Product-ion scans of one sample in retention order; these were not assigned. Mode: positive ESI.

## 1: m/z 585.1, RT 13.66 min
87.1   38, 89.1   827, 90.2   27, 130.2   78, 133.2   765, 134.2   54, 177.3   261, 178.3   26, 221.4   49, 283.5   55, 327.5   54, 371.6   1000, 372.6   221, 568.0   26, 585.1   258

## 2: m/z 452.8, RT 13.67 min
89.1   502, 133.2   406, 151.2   47, 177.3   69, 195.3   47, 239.4   1000, 240.4   83, 435.8   37

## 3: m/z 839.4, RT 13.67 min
95.2   89, 109.2   50, 173.5   115, 239.5   55, 247.5   51, 265.5   77, 313.6   1000, 314.6   282, 339.6   709, 340.6   247, 365.6   123, 465.7   57, 495.8   41, 497.8   99, 539.8   120, 540.8   65, 565.9   90, 566.9   43, 578.1   529, 579.1   414, 583.9   43, 839.3   61

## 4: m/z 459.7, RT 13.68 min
73.1   56, 83.2   28, 89.1   1000, 90.2   32, 101.2   42, 130.2   41, 145.3   501, 146.3   38, 173.5   129, 173.5   39, 175.2   369, 176.2   20, 201.2   70, 263.3   50, 319.4   490, 320.5   41, 459.7   211, 459.8   52

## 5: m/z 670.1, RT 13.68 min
95.2   11, 109.2   15, 127.2   8, 146.8   9, 146.9   11, 146.9   10, 173.5   14, 195.3   20, 196.1   7, 265.0   8, 274.0   8, 313.6   29, 347.2   7, 413.6   59, 414.6   11, 423.0   7, 492.2   8, 497.8   136, 498.8   34, 507.9   8, 507.9   11, 670.1   1000

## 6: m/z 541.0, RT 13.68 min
89.1   1000, 90.2   160, 130.2   95, 133.2   870, 134.2   254, 173.5   59, 177.3   216, 178.3   106, 239.4   48, 262.4   55, 263.4   49, 283.5   47, 284.5   40, 327.5   925, 328.5   930, 329.5   204, 524.9   50

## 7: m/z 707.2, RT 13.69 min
91.1   33, 108.1   32, 124.3   36, 133.2   99, 151.3   82, 173.5   35, 173.5   125, 173.5   160, 173.6   44, 253.4   1000, 254.4   101, 271.4   175, 311.6   42, 313.6   511, 314.6   127, 322.5   32, 338.3   32, 392.9   34, 471.7   31, 509.9   610, 510.9   228, 650.8   34

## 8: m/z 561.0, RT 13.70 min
81.2   78, 95.2   96, 97.2   124, 107.2   86, 123.2   63, 125.2   193, 146.8   67, 153.2   86, 173.5   84, 203.3   201, 217.4   97, 227.4   99, 235.4   136, 259.4   712, 260.4   143, 309.5   611, 310.6   161, 311.9   56, 493.8   1000, 494.8   412, 526.9   59, 561.1   416

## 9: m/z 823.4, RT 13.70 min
95.2   41, 109.2   51, 173.5   124, 227.4   39, 229.4   202, 269.4   119, 277.5   104, 313.6   1000, 314.6   269, 349.5   36, 351.6   110, 369.6   47, 467.8   332, 468.8   184, 497.8   44, 507.9   498, 508.9   283, 590.1   208, 591.1   149, 608.1   145, 609.1   125, 823.3   45

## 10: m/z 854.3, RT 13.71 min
132.3   82, 136.9   78, 138.6   92, 140.5   79, 146.8   86, 161.1   78, 173.5   151, 173.5   570, 173.6   85, 311.6   272, 313.6   864, 314.6   203, 390.0   93, 462.3   95, 497.8   210, 498.8   126, 604.1   126, 633.8   91, 640.1   288, 658.1   200, 824.2   114, 854.3   1000

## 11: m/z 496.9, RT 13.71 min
74.1   33, 89.1   1000, 90.2   237, 91.2   96, 133.2   745, 134.2   277, 135.2   90, 173.5   286, 177.3   160, 178.3   116, 195.3   63, 196.3   52, 283.5   628, 284.5   905, 285.5   871, 286.5   70, 288.8   40, 327.5   69, 382.1   30, 430.4   34, 453.2   35, 481.9   66

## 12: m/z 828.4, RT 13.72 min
92.0   10, 92.0   19, 92.2   11, 92.2   16, 173.5   50, 313.6   24, 353.6   27, 497.8   121, 498.8   44, 547.3   6, 571.9   58, 572.9   26, 603.1   10, 666.2   7, 667.2   6, 828.4   1000

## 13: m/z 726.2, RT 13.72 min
123.4   10, 154.1   12, 173.5   13, 173.5   37, 173.5   60, 177.4   11, 222.5   12, 242.1   10, 251.4   67, 304.2   12, 313.6   44, 452.4   11, 465.8   36, 469.7   54, 470.7   16, 497.8   157, 498.8   35, 588.6   11, 616.3   12, 726.1   24, 726.2   1000, 726.2   22

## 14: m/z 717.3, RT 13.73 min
87.1   89, 89.1   1000, 90.2   38, 130.2   95, 131.2   55, 133.2   915, 173.5   53, 173.5   89, 175.3   44, 177.3   292, 221.4   80, 225.3   36, 281.4   54, 283.5   37, 313.6   133, 314.6   49, 459.7   38, 503.8   772, 504.8   291, 519.9   111, 520.9   73, 717.3   577

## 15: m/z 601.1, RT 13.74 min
76.6   46, 87.1   118, 89.1   1000, 103.1   44, 103.3   44, 133.2   888, 134.2   49, 146.8   46, 146.8   79, 146.9   62, 173.5   56, 173.5   62, 177.3   278, 221.4   61, 311.6   60, 337.7   47, 371.6   60, 415.7   781, 416.7   191, 584.0   69, 600.8   321, 601.1   262

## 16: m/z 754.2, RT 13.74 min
279.4   65, 313.6   15, 497.7   57, 497.8   160, 498.7   15, 498.8   54, 592.0   10, 754.0   5, 754.1   5, 754.2   1000

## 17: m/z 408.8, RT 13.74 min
89.1   418, 107.2   37, 133.2   262, 151.2   54, 177.3   54, 195.3   1000, 196.3   72

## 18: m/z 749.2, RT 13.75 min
109.1   39, 133.2   41, 161.3   97, 171.3   39, 179.3   34, 189.3   151, 193.3   35, 207.3   63, 225.3   324, 226.3   39, 281.4   296, 282.4   58, 313.5   151, 313.6   1000, 314.5   31, 314.6   234, 519.9   647, 520.9   300, 537.9   251, 538.9   106, 551.9   326, 552.9   149

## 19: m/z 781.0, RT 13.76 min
114.2   316, 167.2   267, 173.5   227, 173.5   1000, 223.3   238, 285.3   277, 299.4   400, 313.6   370, 345.3   189, 355.4   537, 356.4   229, 357.4   215, 359.4   630, 371.5   410, 415.4   748, 416.4   231, 419.4   916, 420.4   213, 489.5   504, 490.5   252, 505.6   271, 781.3   190

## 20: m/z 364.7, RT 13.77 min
71.2   22, 89.1   566, 90.2   23, 107.2   29, 130.2   63, 133.2   120, 151.2   1000, 152.3   58, 173.5   38, 173.5   32

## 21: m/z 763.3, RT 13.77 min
101.2   654, 125.3   74, 133.2   74, 173.5   886, 173.6   140, 173.6   94, 214.8   84, 227.4   334, 234.8   85, 237.7   89, 245.3   217, 245.4   399, 254.6   95, 298.1   101, 313.6   1000, 314.6   233, 483.8   708, 484.9   297, 504.1   93, 519.9   119, 566.0   116, 763.2   109

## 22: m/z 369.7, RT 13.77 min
93.2   12, 105.9   13, 108.1   13, 146.8   17, 146.8   21, 146.9   24, 153.0   17, 173.5   30, 177.3   12, 188.9   14, 208.5   14, 295.2   14, 324.6   54, 326.2   16, 369.6   334, 369.6   11, 369.7   1000, 369.7   19, 369.8   42, 369.8   242

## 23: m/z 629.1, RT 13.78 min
87.1   56, 89.1   978, 90.2   33, 130.2   104, 131.2   30, 133.2   966, 134.2   49, 173.5   44, 175.3   23, 177.3   317, 178.3   23, 221.4   65, 283.5   39, 327.5   49, 371.6   52, 415.7   1000, 416.7   210, 612.1   47, 613.1   23, 629.1   526

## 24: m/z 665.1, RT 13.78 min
81.2   25, 85.2   23, 95.2   40, 109.2   207, 155.3   80, 173.3   76, 173.5   102, 173.5   36, 196.1   22, 229.4   600, 230.4   71, 239.5   25, 313.6   784, 314.6   198, 467.8   25, 467.8   1000, 467.9   37, 468.8   269, 496.8   38, 552.9   25, 609.0   27, 665.1   80

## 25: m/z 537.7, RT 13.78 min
73.1   135, 91.1   141, 114.2   74, 223.3   273, 224.3   46, 225.3   109, 269.2   35, 281.3   57, 281.6   322, 282.6   1000, 285.3   325, 286.3   82, 299.4   140, 299.6   329, 300.4   43, 355.4   639, 356.4   311, 371.5   257, 372.5   124, 373.5   36, 537.9   209, 538.1   456

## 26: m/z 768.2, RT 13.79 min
173.5   159, 173.5   146, 223.5   46, 238.6   37, 255.3   41, 256.9   38, 257.7   41, 307.6   43, 313.6   73, 315.1   47, 320.1   50, 320.7   38, 339.0   42, 350.9   39, 359.8   45, 436.4   48, 445.1   38, 449.1   45, 511.7   77, 579.9   73, 606.1   44, 768.2   1000

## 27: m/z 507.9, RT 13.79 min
81.2   227, 83.2   233, 91.0   119, 92.1   100, 95.2   339, 109.2   356, 121.2   143, 123.2   130, 135.3   145, 149.3   166, 173.5   613, 173.6   138, 179.3   497, 180.3   120, 196.3   497, 227.6   111, 228.7   114, 237.7   110, 388.2   117, 507.9   195, 507.9   1000

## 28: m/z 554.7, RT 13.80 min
73.1   78, 91.1   80, 114.2   277, 173.5   54, 223.3   634, 224.3   120, 225.3   195, 264.4   77, 285.3   348, 286.3   76, 297.4   68, 299.4   363, 300.4   105, 308.3   40, 322.4   61, 326.4   37, 355.4   1000, 356.4   396, 359.4   49, 371.5   618, 372.5   299, 373.5   67

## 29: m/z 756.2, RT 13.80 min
84.0   13, 84.0   15, 173.5   15, 281.4   93, 282.4   11, 313.6   17, 497.8   137, 498.8   41, 499.7   57, 500.7   17, 594.0   7, 756.2   1000

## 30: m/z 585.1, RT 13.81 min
87.1   35, 89.1   838, 90.2   33, 130.2   79, 133.2   742, 134.2   41, 173.5   21, 173.5   31, 177.3   235, 221.4   47, 239.4   25, 283.5   46, 327.5   47, 371.6   1000, 372.6   219, 568.0   48, 585.1   281

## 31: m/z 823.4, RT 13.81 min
109.2   57, 173.3   31, 173.5   34, 173.5   55, 229.4   311, 230.4   55, 269.4   88, 277.5   71, 313.6   1000, 314.6   267, 351.6   107, 352.6   30, 369.6   72, 467.8   588, 468.8   263, 507.9   401, 508.9   222, 590.1   213, 591.1   159, 608.1   118, 609.1   106, 823.3   41

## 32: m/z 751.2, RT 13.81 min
109.2   36, 111.2   33, 153.3   32, 163.3   74, 181.3   142, 191.3   136, 209.3   117, 227.4   172, 228.4   25, 239.5   31, 241.4   29, 283.4   120, 313.6   1000, 314.6   249, 315.5   453, 316.5   77, 539.9   214, 540.9   100, 553.9   21, 554.0   644, 555.0   321

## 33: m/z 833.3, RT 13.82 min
95.2   36, 97.2   99, 109.2   46, 145.2   34, 161.2   85, 173.5   154, 173.5   71, 235.3   771, 236.3   120, 262.8   37, 311.6   78, 313.6   60, 313.6   1000, 314.6   252, 324.5   53, 473.8   939, 474.8   458, 577.8   34, 590.1   130, 636.1   56, 637.1   78, 655.1   147

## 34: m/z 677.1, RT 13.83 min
81.2   51, 83.2   42, 93.2   42, 121.2   136, 123.2   31, 139.2   60, 149.2   37, 167.3   59, 173.5   240, 239.5   33, 241.4   382, 242.4   73, 284.6   35, 313.6   338, 314.6   74, 479.8   1000, 480.9   424, 482.9   174, 483.9   54, 501.0   97, 677.0   39, 677.1   39

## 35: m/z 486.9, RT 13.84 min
83.2   107, 109.2   69, 111.2   108, 128.2   124, 138.2   80, 139.2   358, 147.8   34, 156.3   659, 173.5   446, 174.3   407, 175.3   52, 189.3   62, 213.3   81, 230.4   205, 313.6   302, 314.6   106, 319.5   59, 459.3   38, 468.8   1000, 469.8   344, 486.8   48, 486.9   38

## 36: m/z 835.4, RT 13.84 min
155.3   157, 173.3   124, 173.5   413, 173.6   131, 189.3   86, 227.4   214, 245.4   189, 299.4   103, 311.6   146, 313.6   1000, 314.6   237, 465.8   91, 475.8   133, 476.8   91, 483.8   276, 484.9   260, 588.0   130, 589.1   129, 606.1   126, 607.1   154, 639.1   92, 656.1   150

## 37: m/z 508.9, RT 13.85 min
83.2   27, 85.1   27, 108.3   29, 135.2   27, 173.5   372, 179.3   30, 182.4   38, 196.3   83, 213.4   27, 253.5   93, 254.5   326, 271.5   59, 281.6   100, 282.6   330, 291.5   29, 299.6   110, 310.6   46, 503.6   28, 508.8   34, 508.9   1000, 508.9   88, 509.1   32

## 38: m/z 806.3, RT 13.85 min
89.7   92, 89.8   110, 173.5   342, 173.5   671, 173.6   95, 189.0   93, 288.5   104, 300.4   99, 303.9   99, 305.9   106, 309.9   116, 313.6   1000, 341.4   95, 497.8   214, 509.8   258, 510.8   177, 511.8   429, 518.3   119, 537.8   154, 538.8   215, 685.0   142, 761.8   142

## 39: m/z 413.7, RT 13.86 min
70.2   127, 75.9   120, 77.1   124, 93.8   122, 95.8   134, 98.1   125, 117.1   140, 133.3   124, 153.8   122, 173.5   621, 173.5   1000, 193.0   138, 202.2   158, 242.7   137, 243.1   133, 250.8   129, 251.3   130, 273.8   133, 301.0   130, 305.8   138, 308.6   586, 309.6   151

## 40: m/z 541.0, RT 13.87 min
87.1   31, 89.1   834, 90.2   36, 130.2   80, 133.2   875, 134.2   67, 173.5   55, 177.3   219, 221.4   34, 239.4   53, 283.5   59, 327.5   1000, 328.5   201, 523.9   54, 524.9   26, 541.0   163

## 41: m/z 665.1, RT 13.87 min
81.2   31, 95.2   32, 109.2   164, 155.3   87, 173.3   75, 173.5   93, 229.4   716, 230.4   71, 313.6   900, 314.6   198, 467.8   1000, 468.8   342, 648.1   20, 665.1   49

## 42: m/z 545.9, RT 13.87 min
97.2   12, 102.0   12, 107.2   14, 119.9   11, 139.2   13, 146.8   15, 146.8   15, 146.9   13, 170.3   18, 173.5   19, 203.3   23, 227.4   11, 235.4   12, 244.4   12, 259.4   66, 307.4   17, 313.6   22, 327.6   26, 482.9   36, 511.9   131, 545.9   1000, 546.0   12

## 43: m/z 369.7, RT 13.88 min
61.6   20, 73.7   21, 74.2   22, 78.3   23, 78.6   22, 141.1   21, 157.2   20, 173.5   40, 173.5   137, 216.7   24, 251.5   22, 269.6   22, 273.9   25, 306.5   21, 324.6   49, 369.7   1000, 369.8   81, 369.8   400

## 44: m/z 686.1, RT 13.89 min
85.1   6, 91.1   7, 97.1   6, 173.5   22, 211.3   13, 313.6   15, 429.6   62, 497.8   171, 498.8   53, 523.9   6, 686.1   1000, 686.2   8

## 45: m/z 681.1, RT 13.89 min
83.2   47, 95.2   29, 111.2   36, 139.2   35, 157.2   51, 171.3   21, 175.3   24, 189.3   72, 213.3   52, 245.4   403, 246.4   43, 313.6   1000, 314.6   209, 483.8   478, 484.9   167

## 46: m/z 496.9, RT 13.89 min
89.1   631, 90.2   22, 133.2   503, 134.2   27, 177.3   159, 195.3   40, 239.4   40, 283.5   1000, 284.5   143, 479.9   65, 480.9   24, 496.9   72

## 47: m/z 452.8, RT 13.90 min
89.1   473, 130.2   47, 133.2   413, 151.2   42, 177.3   71, 195.3   43, 239.4   1000, 240.4   85, 435.8   49

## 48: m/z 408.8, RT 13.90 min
71.2   21, 89.1   447, 107.2   40, 133.2   281, 151.2   53, 177.3   59, 195.3   1000, 196.3   75, 391.7   36

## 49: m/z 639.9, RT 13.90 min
173.5   85, 173.5   16, 465.7   85, 466.7   25, 479.7   32, 480.7   69, 481.7   18, 503.7   76, 504.7   32, 521.8   72, 522.8   30, 547.8   22, 565.8   770, 566.8   295, 579.8   28, 580.8   212, 581.8   71, 599.8   34, 607.9   123, 608.9   44, 639.9   1000, 640.0   25

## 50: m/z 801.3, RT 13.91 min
131.2   49, 145.2   45, 161.3   70, 173.5   120, 173.5   113, 245.4   56, 255.4   48, 273.5   428, 274.5   76, 279.5   35, 311.6   43, 313.6   606, 314.6   99, 325.6   41, 347.6   154, 348.6   39, 366.9   28, 586.0   1000, 587.0   519, 604.1   259, 605.1   127, 660.0   47

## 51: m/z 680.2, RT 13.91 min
81.2   26, 83.2   43, 95.2   29, 111.2   37, 123.2   46, 139.2   23, 157.2   34, 175.3   24, 187.3   30, 189.3   68, 213.3   43, 243.4   121, 244.4   69, 245.4   305, 313.6   1000, 314.6   214, 481.9   49, 482.9   200, 483.8   435, 495.8   23, 680.2   27

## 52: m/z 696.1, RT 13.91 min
81.2   13, 97.1   10, 108.9   9, 173.5   106, 221.3   21, 311.6   12, 313.6   52, 314.6   27, 315.6   14, 389.4   11, 437.5   10, 439.6   53, 490.6   11, 497.8   152, 498.8   36, 554.9   10, 696.1   1000

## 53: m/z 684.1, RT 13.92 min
85.1   6, 91.1   5, 173.5   33, 209.3   15, 313.6   18, 427.6   53, 428.6   13, 497.8   183, 498.8   53, 521.9   6, 599.8   5, 648.1   10, 650.1   6, 684.1   1000, 684.3   7

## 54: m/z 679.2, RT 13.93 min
81.2   52, 83.2   43, 95.2   27, 109.2   29, 123.2   156, 133.2   43, 169.3   72, 173.5   97, 184.3   38, 187.3   160, 243.4   604, 244.4   72, 313.6   1000, 314.6   219, 481.9   579, 482.9   224, 679.2   60

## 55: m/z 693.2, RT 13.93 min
81.2   26, 95.2   24, 147.3   35, 165.3   55, 239.4   115, 240.4   25, 313.6   1000, 314.6   220, 477.9   71, 478.9   22, 693.2   24

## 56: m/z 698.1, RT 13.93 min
85.9   8, 95.2   11, 103.1   9, 114.0   9, 149.3   10, 173.5   131, 232.8   10, 311.3   10, 313.6   27, 314.1   11, 389.4   8, 441.6   84, 442.7   24, 497.8   186, 498.0   9, 498.8   58, 698.1   1000, 698.2   18

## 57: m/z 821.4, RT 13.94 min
173.5   177, 173.6   93, 227.4   81, 229.4   148, 275.5   95, 293.5   117, 311.6   52, 313.6   1000, 314.6   255, 367.6   84, 467.8   326, 468.8   184, 523.9   84, 524.9   65, 540.9   53, 588.0   73, 606.1   194, 607.1   152, 624.1   116, 624.1   89, 625.1   152, 625.1   49

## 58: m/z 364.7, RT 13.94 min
69.1   38, 71.2   347, 85.2   251, 87.2   44, 89.1   693, 97.2   24, 99.2   30, 103.2   96, 107.2   30, 111.2   31, 130.2   71, 133.2   116, 151.2   1000, 152.3   46, 173.5   40, 271.5   97, 347.7   74, 348.7   20

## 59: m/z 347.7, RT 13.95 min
69.1   124, 71.2   1000, 72.2   40, 83.2   44, 85.2   640, 87.2   90, 89.1   307, 97.2   44, 103.2   200, 111.2   46, 113.2   38, 133.2   61, 151.2   250, 169.4   47, 173.5   125, 271.5   73, 288.0   20

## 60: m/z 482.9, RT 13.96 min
89.1   671, 97.2   28, 107.2   33, 125.2   36, 130.2   25, 133.2   499, 135.2   28, 152.3   35, 153.2   32, 170.3   241, 173.5   35, 177.3   153, 195.3   41, 239.4   42, 283.5   1000, 284.5   120, 465.8   63, 466.8   22, 482.9   120

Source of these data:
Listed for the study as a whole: Synechococcus, environmental samples
Instrument: Orbitrap ID-X
Material: algal extract
Extract: PPL solid-phase extraction
Method: Orbitrap ID-X, positive mode, MS2
Study: DOM Interlab-LCMS 2021 - lab13
